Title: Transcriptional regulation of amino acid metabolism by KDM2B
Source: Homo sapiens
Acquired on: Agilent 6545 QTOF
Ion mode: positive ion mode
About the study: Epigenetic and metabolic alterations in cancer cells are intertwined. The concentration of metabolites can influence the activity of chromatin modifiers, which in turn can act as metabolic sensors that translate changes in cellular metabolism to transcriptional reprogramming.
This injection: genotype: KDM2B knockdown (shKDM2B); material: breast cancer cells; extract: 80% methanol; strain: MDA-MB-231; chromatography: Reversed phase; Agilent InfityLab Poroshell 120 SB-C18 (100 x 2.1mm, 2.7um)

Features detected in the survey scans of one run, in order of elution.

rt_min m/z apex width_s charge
7.79 565.7984 7.0e5 4 2
7.79 677.2070 6.9e5 5 1
7.79 908.0720 6.9e5 6 -
7.79 592.6807 6.7e5 4 -
7.79 754.0602 6.7e5 5 3
7.79 905.2720 6.1e5 6 -
7.79 953.8900 5.4e5 6 1
7.79 649.0538 5.1e5 5 -
7.79 756.8955 4.9e5 6 -
7.79 1130.5871 4.6e5 4 2
7.79 568.0478 4.1e5 6 -
7.79 678.0657 4.0e5 5 -
7.79 565.6723 3.9e5 4 -
7.79 905.4731 3.7e5 5 -
7.79 1184.3577 3.7e5 5 -
7.79 646.3400 3.4e5 4 -
7.79 753.8941 3.4e5 6 3
7.79 596.6834 3.3e5 4 -
7.79 647.0546 3.3e5 4 -
7.79 795.0767 3.2e5 5 3
7.79 904.4711 3.1e5 4 -
7.79 1134.5900 2.9e5 6 2
7.79 907.6723 2.8e5 6 -
7.79 527.2746 2.4e5 5 -
7.79 757.2289 2.4e5 5 -
7.79 647.1992 2.3e5 4 -
7.79 569.7998 1.7e5 4 -
7.79 910.8754 1.7e5 6 -
7.79 789.7379 1.6e5 4 -
7.80 679.9217 1.4e6 5 -
7.80 792.7394 1.3e6 5 3
7.80 679.7788 1.2e6 5 -
7.80 951.8887 1.1e6 5 -
7.80 595.0575 1.1e6 4 -
7.80 679.6339 1.0e6 5 -
7.80 594.9313 9.6e5 5 -
7.80 954.0888 9.3e5 4 -
7.80 594.8075 8.3e5 5 2
7.80 954.2911 7.3e5 5 -
7.80 680.2092 7.1e5 4 -
